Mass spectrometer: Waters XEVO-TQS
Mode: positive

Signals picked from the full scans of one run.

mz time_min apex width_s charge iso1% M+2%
182.996 6.70 3.6e6 16 - - -
179.090 6.70 3.6e6 26 - - -
99.743 6.70 2.8e6 8 - - -
182.868 6.70 2.7e6 9 - - -
121.838 6.72 4.5e6 23 - - -
285.581 6.72 4.4e6 19 - - -
179.154 6.72 4.4e6 20 - - -
125.104 6.72 3.9e6 32 - - -
248.698 6.72 3.6e6 15 - - -
228.655 6.72 3.5e6 10 - - -
248.762 6.72 3.4e6 12 - - -
140.858 6.72 3.4e6 6 - - -
182.100 6.72 3.2e6 25 - - -
115.818 6.72 3.0e6 18 - - -
198.237 6.72 2.9e6 14 - - -
285.069 6.73 5.4e6 14 - - -
200.158 6.73 4.5e6 11 - - -
179.346 6.73 4.4e6 18 - - -
344.234 6.73 4.0e6 7 - - -
117.547 6.73 3.9e6 24 - - -
121.646 6.73 2.9e6 6 - - -
344.106 6.75 4.6e6 11 - - -
123.759 6.75 4.1e6 8 - - -
142.715 6.75 3.7e6 18 - - -
248.954 6.75 3.4e6 17 - - -
189.144 6.75 3.1e6 7 - - -
219.049 6.75 2.8e6 8 - - -
198.301 6.75 2.3e6 7 - - -
343.978 6.77 4.4e6 11 - - -
183.124 6.77 4.1e6 13 - - -
165.834 6.77 4.0e6 103 - - -
56.257 6.77 3.9e6 59 - - -
344.170 6.77 3.7e6 7 - - -
179.410 6.77 3.6e6 5 - - -
116.907 6.77 3.1e6 15 - - -
177.105 6.77 2.5e6 8 - - -
166.602 6.77 2.5e6 9 - - -
133.814 6.77 2.5e6 11 - - -
560.581 6.78 5.7e6 5 - - -
559.941 6.78 5.4e6 5 - - -
358.321 6.78 5.4e6 4 - - -
358.449 6.78 5.2e6 4 - - -
372.280 6.78 4.8e6 11 - - -
372.344 6.78 4.6e6 6 - - -
559.813 6.78 4.3e6 5 - - -
344.298 6.78 3.7e6 5 - - -
98.270 6.78 3.0e6 9 - - -
358.513 6.78 2.8e6 4 - - -
158.533 6.78 2.6e6 7 - - -
327.074 6.78 2.5e6 8 - - -
358.257 6.80 5.1e6 4 - - -
560.517 6.80 4.7e6 6 - - -
358.129 6.80 4.6e6 7 - - -
358.385 6.80 4.5e6 6 - - -
559.877 6.80 4.4e6 5 - - -
560.645 6.80 4.1e6 5 - - -
560.773 6.80 4.1e6 5 - - -
178.770 6.80 3.9e6 11 - - -
116.971 6.80 3.8e6 7 - - -
124.336 6.80 3.4e6 9 - - -
372.152 6.80 3.2e6 4 - - -
179.218 6.82 4.4e6 17 - - -
198.814 6.82 3.9e6 24 - - -
372.216 6.82 3.5e6 5 - - -
158.341 6.82 3.0e6 13 - - -
160.967 6.83 3.5e6 20 - - -
148.927 6.83 3.3e6 8 - - -
182.932 6.83 2.9e6 11 - - -
149.055 6.83 2.9e6 8 - - -
328.995 6.83 2.5e6 12 - - -
141.178 6.83 2.4e6 16 - - -
165.770 6.85 4.5e6 88 - - -
160.903 6.85 3.4e6 10 - - -
149.184 6.85 3.2e6 7 - - -
98.206 6.85 3.2e6 31 - - -
148.671 6.85 3.0e6 12 - - -
166.346 6.85 2.9e6 19 - - -
149.248 6.87 4.3e6 4 - - -
179.282 6.87 4.0e6 18 - - -
178.642 6.87 3.2e6 8 - - -
123.887 6.87 3.2e6 10 - - -
158.469 6.87 3.0e6 26 - - -
120.749 6.87 2.9e6 20 - - -
200.286 6.87 2.6e6 11 - - -
143.356 6.87 2.4e6 10 - - -
140.474 6.88 4.1e6 46 - - -
123.695 6.88 4.1e6 55 - - -
179.026 6.88 3.7e6 21 - - -
166.282 6.88 2.9e6 11 - - -
178.706 6.88 2.8e6 6 - - -
142.908 6.90 4.1e6 11 - - -
279.434 6.90 3.9e6 41 - - -
157.509 6.90 3.5e6 14 - - -
148.799 6.90 3.3e6 13 - - -
116.843 6.90 3.1e6 20 - - -
97.822 6.90 3.0e6 27 - - -
183.188 6.90 2.9e6 6 - - -
177.873 6.90 2.8e6 11 - - -
146.750 6.90 2.2e6 8 - - -
521.719 6.92 5.2e6 4 - - -
